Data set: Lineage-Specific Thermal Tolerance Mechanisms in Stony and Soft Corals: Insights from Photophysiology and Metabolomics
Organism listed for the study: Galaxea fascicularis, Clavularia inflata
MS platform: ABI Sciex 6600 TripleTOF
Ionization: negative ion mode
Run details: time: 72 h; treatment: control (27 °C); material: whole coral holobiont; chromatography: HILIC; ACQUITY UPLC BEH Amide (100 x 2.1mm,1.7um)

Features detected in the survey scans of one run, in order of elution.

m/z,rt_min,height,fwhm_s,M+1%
115.051,7.81,2.2e6,3,-
447.035,7.81,9.5e5,87,28
90.010,7.84,2.0e6,28,-
99.020,7.85,8.6e6,3,-
93.009,7.85,4.8e6,4,-
82.030,7.85,2.8e6,16,-
98.025,7.85,1.9e6,3,-
116.929,7.87,9.6e6,9,-
91.030,7.87,7.4e6,11,-
124.052,7.87,1.8e6,8,-
115.051,7.88,2.2e6,10,7
98.025,7.88,2.0e6,4,-
299.006,7.90,1.1e6,121,-
116.025,7.94,2.5e6,5,-
606.991,7.98,7.0e5,80,-
184.010,7.99,4.7e6,178,-
93.009,7.99,4.2e6,3,-
185.010,7.99,6.9e5,98,-
283.029,8.01,2.1e6,177,-
301.027,8.01,7.7e5,90,-
115.051,8.04,2.2e6,7,-
98.025,8.04,2.1e6,8,-
344.038,8.05,8.2e5,64,-
116.929,8.06,1.1e7,5,-
99.020,8.06,9.3e6,14,-
82.030,8.06,2.7e6,9,-
116.025,8.06,2.4e6,9,-
109.041,8.06,1.8e6,15,-
100.004,8.06,1.8e6,11,-
122.036,8.06,1.4e6,4,-
82.041,8.07,4.6e6,5,-
93.009,8.07,4.4e6,9,-
112.015,8.07,3.1e6,3,-
345.034,8.08,7.0e5,117,-
113.036,8.09,1.9e6,7,-
374.992,8.09,9.9e5,104,19
343.037,8.10,2.2e6,144,-
98.025,8.10,2.1e6,10,-
360.017,8.10,6.7e5,97,-
202.026,8.11,3.0e6,176,-
174.993,8.13,1.4e6,179,-
85.006,8.13,1.1e6,3,-
441.018,8.13,8.6e5,98,-
75.009,8.14,1.8e6,5,-
122.036,8.14,1.3e6,3,-
359.015,8.15,3.0e6,152,-
115.051,8.15,2.2e6,7,-
523.021,8.15,7.3e5,88,-
124.052,8.16,1.7e6,28,-
87.020,8.17,3.9e6,19,-
112.015,8.17,3.1e6,10,-
122.036,8.17,1.2e6,4,-
218.006,8.17,1.1e6,178,22
91.030,8.18,6.0e6,7,-
82.041,8.19,4.7e6,15,-
75.009,8.19,2.0e6,7,-
82.030,8.23,2.5e6,17,-
117.929,8.23,2.1e6,38,9
196.903,8.23,1.7e6,110,-
186.008,8.23,7.3e5,154,-
195.906,8.25,5.5e6,112,9
114.934,8.25,9.1e5,19,-
113.036,8.26,1.7e6,16,-
99.020,8.27,8.7e6,3,-
192.911,8.27,1.9e6,110,-
114.020,8.27,1.4e6,16,-
122.036,8.27,1.2e6,5,-
91.030,8.29,5.1e6,7,-
112.015,8.29,2.8e6,7,-
116.025,8.29,2.1e6,11,-
98.025,8.29,2.0e6,4,-
75.009,8.39,2.1e6,9,-
98.025,8.40,2.2e6,10,-
109.041,8.40,1.7e6,11,-
112.015,8.41,2.6e6,5,-
112.999,8.41,1.4e6,46,-
87.020,8.44,3.6e6,8,-
122.036,8.44,1.0e6,9,-
75.009,8.45,2.1e6,5,-
115.051,8.46,2.1e6,5,-
100.004,8.46,1.9e6,5,-
114.020,8.46,1.3e6,5,-
96.970,8.46,1.2e6,15,-
99.020,8.47,8.5e6,19,-
124.052,8.47,1.5e6,13,-
82.030,8.48,2.2e6,5,-
79.030,8.50,2.6e6,11,-
116.025,8.50,1.8e6,3,-
114.020,8.51,1.5e6,3,-
1067.890,8.53,1.0e6,3,86
115.051,8.54,2.1e6,4,-
82.030,8.57,2.1e6,3,-
116.025,8.57,1.8e6,8,-
818.262,8.58,4.7e6,3,64
75.009,8.58,2.2e6,7,-
165.019,8.58,1.6e6,172,-
96.970,8.58,1.5e6,7,-
829.250,8.58,9.8e5,3,72
98.025,8.59,2.2e6,9,-
100.004,8.60,1.9e6,7,-
114.020,8.60,1.5e6,13,-
899.288,8.60,9.0e5,3,71
113.036,8.63,1.6e6,26,-
78.959,8.63,1.0e6,19,-
87.020,8.64,3.3e6,9,-
82.030,8.67,2.3e6,6,-
82.041,8.68,4.8e6,13,-
93.010,8.68,2.3e6,4,-
100.004,8.68,1.9e6,8,-
95.025,8.68,1.5e6,9,-
112.015,8.69,2.7e6,11,-
82.030,8.70,2.2e6,17,-
78.959,8.70,1.1e6,7,-
122.036,8.70,9.7e5,4,-
87.020,8.71,3.2e6,7,-
75.009,8.73,2.4e6,3,-
124.052,8.73,1.3e6,4,-
116.025,8.74,1.5e6,7,-
99.020,8.75,8.1e6,3,-
115.051,8.75,2.3e6,12,-
98.025,8.75,2.1e6,7,-
82.041,8.79,4.8e6,3,-
99.020,8.80,8.0e6,3,-
112.015,8.80,2.6e6,5,-
75.009,8.80,2.3e6,9,-
96.970,8.80,2.0e6,23,-
111.020,8.80,1.1e6,44,-
114.020,8.81,1.6e6,19,-
98.025,8.84,2.2e6,5,-
116.929,8.85,9.6e6,3,-
79.030,8.85,1.8e6,5,-
78.959,8.85,1.2e6,9,-
87.020,8.86,3.1e6,12,-
99.020,8.87,7.9e6,6,-
82.041,8.89,4.8e6,12,-
112.015,8.89,2.4e6,11,-
338.893,8.91,2.1e6,66,-
126.970,8.92,1.2e6,6,-
99.020,8.95,8.0e6,3,-
100.004,8.99,2.2e6,17,-
124.052,9.00,1.3e6,24,-
87.020,9.01,3.0e6,3,-
113.036,9.01,1.5e6,10,-
78.959,9.01,1.1e6,7,-
115.051,9.02,2.1e6,9,-
99.020,9.04,7.9e6,6,-
98.025,9.04,2.1e6,7,-
122.036,9.04,7.6e5,5,-
87.020,9.07,3.2e6,7,-
82.030,9.08,1.9e6,5,-
114.020,9.09,1.4e6,7,-
98.025,9.10,2.0e6,7,7
91.030,9.11,3.5e6,5,-
112.015,9.14,2.6e6,14,-
78.959,9.14,9.5e5,7,-
126.970,9.14,9.2e5,3,-
75.009,9.16,2.3e6,16,-
108.020,9.16,1.7e6,16,-
115.051,9.18,2.1e6,3,-
112.999,9.18,1.3e6,3,-
116.929,9.19,7.7e6,13,-
82.030,9.19,2.0e6,6,6
117.929,9.19,1.0e6,15,-
99.020,9.20,7.9e6,5,-
116.025,9.20,1.6e6,25,-
114.020,9.20,1.5e6,5,-
113.036,9.21,1.5e6,5,-
115.051,9.22,2.3e6,6,-
100.004,9.22,1.9e6,7,-
82.030,9.23,1.9e6,9,-
112.999,9.23,1.4e6,5,-
126.970,9.23,1.1e6,15,-
78.959,9.25,8.8e5,5,-
75.009,9.26,2.4e6,3,-
100.004,9.26,2.0e6,5,-
114.020,9.28,1.5e6,3,-
91.030,9.29,3.3e6,11,-
112.015,9.29,2.4e6,5,-
98.025,9.29,2.1e6,9,-
122.036,9.29,8.4e5,16,-
75.009,9.31,2.2e6,3,-
113.036,9.31,1.5e6,7,-
115.051,9.32,2.2e6,3,-
79.030,9.33,1.8e6,11,-
114.020,9.33,1.6e6,3,-
108.020,9.33,1.5e6,10,-
121.030,9.35,8.8e5,124,-
91.030,9.37,3.3e6,10,-
114.020,9.37,1.4e6,4,-
99.020,9.38,8.0e6,4,-
115.051,9.38,2.3e6,11,-
87.020,9.39,3.2e6,6,-
75.009,9.39,2.3e6,9,-
112.015,9.40,2.5e6,9,-
79.030,9.41,1.6e6,7,9
124.052,9.41,1.3e6,7,-
122.036,9.41,7.8e5,21,-
82.030,9.42,1.9e6,5,-
98.025,9.43,2.2e6,9,-
100.004,9.47,2.1e6,10,-
109.041,9.47,1.6e6,15,-
116.929,9.48,8.8e6,17,-
114.020,9.49,1.6e6,9,-
87.020,9.50,3.2e6,4,-
75.009,9.50,2.3e6,9,-
112.015,9.51,2.5e6,3,-
79.030,9.51,1.7e6,8,-
117.929,9.51,1.1e6,28,-
116.929,9.52,9.3e6,7,-
124.052,9.52,1.3e6,17,-
273.883,9.52,9.0e5,71,-
91.030,9.53,3.3e6,4,-
258.927,9.53,7.1e5,65,-
272.883,9.55,3.9e6,72,-
82.030,9.55,1.9e6,3,-
350.860,9.55,6.7e5,60,-
112.015,9.56,2.5e6,5,-
135.945,9.56,2.2e6,60,-
113.036,9.56,1.5e6,14,-
112.999,9.57,1.3e6,27,-
108.020,9.58,1.5e6,9,-
95.025,9.58,1.3e6,49,-
116.929,9.62,8.0e6,12,-
126.970,9.63,9.9e5,3,-
98.025,9.64,2.1e6,7,-
108.020,9.64,1.4e6,3,-
112.015,9.66,2.5e6,3,-
115.051,9.66,2.2e6,9,-
114.020,9.66,1.5e6,12,-
203.023,9.67,3.6e6,178,-
75.009,9.69,2.5e6,7,-
100.004,9.70,2.1e6,15,-
184.938,9.70,1.0e6,53,-
96.970,9.72,1.1e6,16,-
137.941,9.72,9.0e5,53,-
75.009,9.76,2.4e6,3,-
122.036,9.77,9.1e5,5,-
113.036,9.80,1.5e6,8,-
141.017,9.81,4.7e6,98,-
116.025,9.81,1.8e6,5,-
109.041,9.81,1.7e6,9,-
90.010,9.81,1.6e6,6,-
95.025,9.81,1.6e6,10,-
227.005,9.81,7.2e5,84,-
166.984,9.82,3.9e6,14,-
174.955,9.82,2.7e6,14,-
164.035,9.82,1.0e6,103,-
244.961,9.82,9.5e5,13,-
370.869,9.82,8.6e5,11,30
210.932,9.82,6.7e5,15,-
232.925,9.83,1.1e7,13,-
292.891,9.83,4.5e6,12,-
173.958,9.83,4.0e6,15,15
98.025,9.83,2.5e6,4,-
108.020,9.83,2.1e6,11,-
155.947,9.83,2.0e6,14,-
208.935,9.83,1.7e6,12,-
233.924,9.83,1.7e6,13,-
234.922,9.83,1.2e6,13,-
286.911,9.83,9.5e5,9,-
124.052,9.84,1.7e6,9,-
310.902,9.84,1.2e6,11,-
304.928,9.84,9.0e5,11,-
293.891,9.84,8.8e5,13,-
93.010,9.86,3.9e6,4,-
113.036,9.86,1.8e6,4,-
89.014,9.86,1.0e6,8,-
99.020,9.87,8.5e6,10,-
82.041,9.87,6.0e6,12,-
196.994,9.88,3.1e6,15,-
156.944,9.88,1.3e6,13,-
87.020,9.89,8.1e6,8,-
106.041,9.89,6.9e6,10,-
93.009,9.89,5.4e6,5,-
116.025,9.89,2.8e6,5,-
256.961,9.89,8.5e5,15,-
178.984,9.89,6.4e5,14,-
94.981,9.90,1.8e6,68,-
118.005,9.90,1.5e6,10,-
79.030,9.91,6.3e6,7,-
98.025,9.91,2.5e6,5,-
95.025,9.91,2.3e6,6,-
109.041,9.91,2.1e6,6,-
73.041,9.91,9.5e5,249,-
99.020,9.92,8.8e6,5,-
87.020,9.92,8.6e6,2,-
86.000,9.92,1.9e6,5,-
128.967,9.93,2.3e6,9,-
113.036,9.93,2.0e6,4,-
246.981,9.94,6.9e5,14,-
94.981,9.96,2.6e6,3,-
109.041,9.96,2.3e6,3,10
76.970,9.96,8.5e5,13,-
106.041,9.97,9.0e6,5,-
93.009,9.97,6.4e6,5,-
98.025,9.97,3.0e6,3,-
95.025,9.98,2.5e6,4,-
134.047,9.98,6.6e5,14,-
79.030,9.99,8.9e6,5,-
115.051,9.99,2.8e6,26,-
118.005,9.99,1.8e6,6,-
254.961,9.99,6.6e5,17,-
82.041,10.00,5.6e6,7,-
94.981,10.01,3.0e6,3,-
86.000,10.02,2.6e6,7,-
95.025,10.02,2.5e6,3,-
313.931,10.02,6.4e5,13,-
79.030,10.07,1.2e7,5,-
135.020,10.07,7.6e6,11,-
93.009,10.08,9.0e6,11,-
254.031,10.08,7.6e5,54,-
86.000,10.09,3.0e6,3,-
405.278,10.10,3.2e6,7,20
98.025,10.10,3.0e6,12,-
105.046,10.10,2.7e6,13,-
486.250,10.10,2.5e6,9,29
95.025,10.10,2.5e6,7,-
528.260,10.10,1.1e6,9,27
391.262,10.10,7.2e5,5,-
476.982,10.10,7.0e5,3,-
135.020,10.11,8.2e6,3,-
301.217,10.11,1.5e6,7,-
470.255,10.11,1.4e6,7,-
327.233,10.11,7.3e5,7,-
428.244,10.11,6.7e5,7,-
79.030,10.12,1.1e7,3,-
126.970,10.12,1.0e7,16,-
86.000,10.13,3.4e6,6,-
113.036,10.14,2.3e6,15,-
412.249,10.14,1.8e6,7,-
403.262,10.14,8.6e5,8,-
136.023,10.14,6.2e5,19,-
99.020,10.15,8.8e6,4,-
303.233,10.15,5.5e6,7,23
255.233,10.15,2.5e6,10,-
279.233,10.15,1.7e6,7,-
281.249,10.15,1.4e6,6,18
286.181,10.15,9.1e5,8,-
277.217,10.15,7.6e5,7,-
601.361,10.15,7.3e5,6,40
94.030,10.15,6.2e5,52,-
79.030,10.18,1.2e7,3,-
135.020,10.18,8.9e6,5,-
336.899,10.18,1.4e6,19,23
126.970,10.21,1.2e7,5,-
93.009,10.21,9.9e6,5,-
105.046,10.21,3.5e6,7,7
122.000,10.21,2.5e6,13,-
124.052,10.21,2.3e6,21,-
116.928,10.22,2.4e6,7,-
106.041,10.23,1.3e7,18,-
79.030,10.23,1.3e7,5,-
109.004,10.23,3.6e6,21,-
95.025,10.23,3.0e6,9,-
96.057,10.23,1.5e6,68,-
272.883,10.23,7.0e5,7,-
112.015,10.24,4.3e6,39,5
76.970,10.24,2.2e6,13,-
86.025,10.24,2.1e6,37,-
258.921,10.24,2.1e6,14,-
276.932,10.24,1.2e6,13,-
343.898,10.24,6.3e5,9,-
82.041,10.25,5.7e6,15,-
82.030,10.25,4.6e6,39,6
339.927,10.25,8.4e5,9,-
122.000,10.27,3.3e6,3,-
122.036,10.27,2.3e6,27,-
94.981,10.28,9.5e6,9,-
99.020,10.28,9.2e6,9,-
109.041,10.28,3.1e6,16,-
124.052,10.28,1.9e6,12,-
95.980,10.28,6.3e5,10,-
109.004,10.29,4.4e6,3,-
103.015,10.29,3.8e6,3,-
103.015,10.31,5.6e6,7,-
122.000,10.31,4.6e6,3,-
117.021,10.31,2.9e6,11,-
109.041,10.32,2.8e6,21,-
110.000,10.35,2.5e6,14,-
93.009,10.37,9.8e6,3,-
121.004,10.37,3.2e6,11,-
128.967,10.40,9.5e6,12,-
108.020,10.40,5.4e6,38,-
121.004,10.40,3.4e6,5,-
102.010,10.40,1.8e6,23,-
93.009,10.41,9.4e6,5,-
110.000,10.42,2.8e6,9,-
112.999,10.44,1.9e6,45,-
135.945,10.47,1.1e7,10,4
99.020,10.47,8.3e6,3,-
90.010,10.47,7.6e6,23,-
122.000,10.47,7.2e6,9,-
109.004,10.47,6.8e6,17,-
122.036,10.47,2.6e6,15,-
304.812,10.47,1.3e6,28,-
161.914,10.47,6.4e5,18,-
139.938,10.48,6.1e5,23,-
188.398,10.50,2.8e6,29,16
184.000,10.50,9.5e5,28,-
128.968,10.51,9.9e6,30,-
